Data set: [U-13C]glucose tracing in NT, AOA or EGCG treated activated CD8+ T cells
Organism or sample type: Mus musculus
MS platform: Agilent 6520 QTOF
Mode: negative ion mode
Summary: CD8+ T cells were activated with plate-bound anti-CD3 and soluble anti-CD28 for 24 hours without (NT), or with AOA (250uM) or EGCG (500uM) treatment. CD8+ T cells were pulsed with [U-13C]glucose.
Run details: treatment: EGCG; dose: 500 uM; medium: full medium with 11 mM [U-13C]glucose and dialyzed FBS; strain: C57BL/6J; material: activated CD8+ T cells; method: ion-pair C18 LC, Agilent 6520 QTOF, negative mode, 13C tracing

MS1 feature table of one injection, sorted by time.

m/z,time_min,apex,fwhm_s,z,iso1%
261.134,1.47,2.0e3,2,-,-
269.211,1.48,1.4e3,2,-,-
251.003,1.49,1.5e3,3,-,-
407.256,1.49,1.9e3,2,1,27
234.992,1.49,1.6e3,3,-,-
427.004,1.49,1.6e3,3,-,-
385.001,1.49,1.5e3,4,-,-
224.997,1.49,1.5e3,4,-,-
349.004,1.49,1.4e3,3,-,-
451.010,1.50,1.9e3,5,-,-
250.998,1.50,1.7e3,3,-,-
299.002,1.50,1.7e3,3,-,-
162.838,1.50,1.6e3,7,-,-
409.006,1.50,1.4e3,2,-,-
463.011,1.50,1.2e3,4,-,-
561.012,1.50,1.2e3,2,-,-
461.015,1.50,1.2e3,3,-,-
357.003,1.50,2.6e3,2,-,-
329.000,1.50,1.5e3,3,-,-
445.006,1.50,1.5e3,5,-,-
539.011,1.50,1.1e3,12,-,-
359.000,1.51,2.1e3,3,-,-
379.001,1.51,2.0e3,2,-,-
327.003,1.51,1.8e3,3,-,-
194.998,1.51,1.6e3,2,-,-
503.007,1.51,1.4e3,3,-,-
515.013,1.51,1.4e3,2,-,-
160.841,1.51,1.4e3,6,-,-
268.997,1.51,2.7e3,10,-,-
343.002,1.51,2.5e3,3,-,-
194.995,1.51,2.1e3,7,-,-
415.009,1.51,2.0e3,5,-,-
431.004,1.51,1.7e3,4,-,-
283.001,1.51,1.5e3,2,-,-
277.143,1.51,4.6e3,1,1,19
360.999,1.51,2.5e3,2,1,16
238.991,1.51,2.1e3,4,-,-
230.999,1.51,1.6e3,3,-,-
489.008,1.51,1.4e3,10,-,-
459.008,1.51,1.4e3,3,-,-
271.004,1.51,1.3e3,1,-,-
419.006,1.52,2.2e3,3,-,-
305.006,1.52,2.0e3,4,1,20
303.003,1.52,1.8e3,6,-,-
236.995,1.52,1.7e3,3,-,-
263.001,1.52,1.5e3,1,-,-
199.804,1.52,2.1e3,4,-,-
440.999,1.52,1.8e3,4,-,-
228.996,1.52,1.6e3,11,-,-
255.008,1.52,1.3e3,2,-,-
207.002,1.52,1.3e3,3,-,-
197.807,1.53,4.5e3,4,-,-
138.019,1.53,2.9e3,2,-,-
264.994,1.53,2.9e3,5,-,-
324.997,1.53,2.3e3,4,-,-
256.994,1.53,2.1e3,7,-,-
114.991,1.53,1.8e3,19,-,-
195.810,1.53,3.8e3,4,-,-
218.992,1.53,2.5e3,12,-,-
276.996,1.53,2.3e3,5,-,-
380.996,1.53,1.9e3,5,-,-
144.993,1.53,2.8e3,7,-,-
246.998,1.53,2.1e3,11,-,-
375.003,1.54,2.6e3,5,1,13
337.007,1.54,2.1e3,4,-,-
493.007,1.54,1.2e3,1,-,-
537.011,1.54,1.2e3,8,-,-
545.013,1.54,1.2e3,9,-,-
395.000,1.54,2.0e3,6,-,-
328.995,1.54,2.0e3,3,-,-
260.995,1.54,1.6e3,2,-,-
310.999,1.54,1.4e3,3,-,-
242.997,1.54,1.3e3,1,-,-
346.871,1.55,3.0e3,1,-,-
337.012,1.55,2.3e3,5,-,-
348.868,1.55,2.2e3,2,-,-
483.011,1.55,1.6e3,11,-,-
397.005,1.55,1.6e3,5,-,-
292.997,1.55,1.5e3,5,-,-
134.865,1.55,3.1e3,2,-,-
289.004,1.55,2.1e3,4,-,-
425.002,1.55,1.8e3,7,1,16
349.000,1.55,1.7e3,6,-,-
149.020,1.55,1.6e3,1,-,-
241.996,1.55,1.4e3,2,-,-
513.014,1.55,1.2e3,15,-,-
132.997,1.55,1.2e3,3,-,-
132.867,1.56,3.5e3,1,-,-
347.002,1.56,2.0e3,10,-,-
236.993,1.56,1.6e3,2,-,-
501.017,1.56,1.3e3,6,-,-
271.010,1.56,1.2e3,3,-,-
421.011,1.56,2.2e3,1,-,-
278.991,1.56,2.1e3,8,-,-
399.008,1.56,2.0e3,13,-,-
467.005,1.56,1.8e3,5,-,-
349.006,1.56,1.8e3,2,-,-
283.002,1.56,1.7e3,2,-,-
425.005,1.56,1.6e3,8,1,18
499.013,1.56,1.4e3,7,-,-
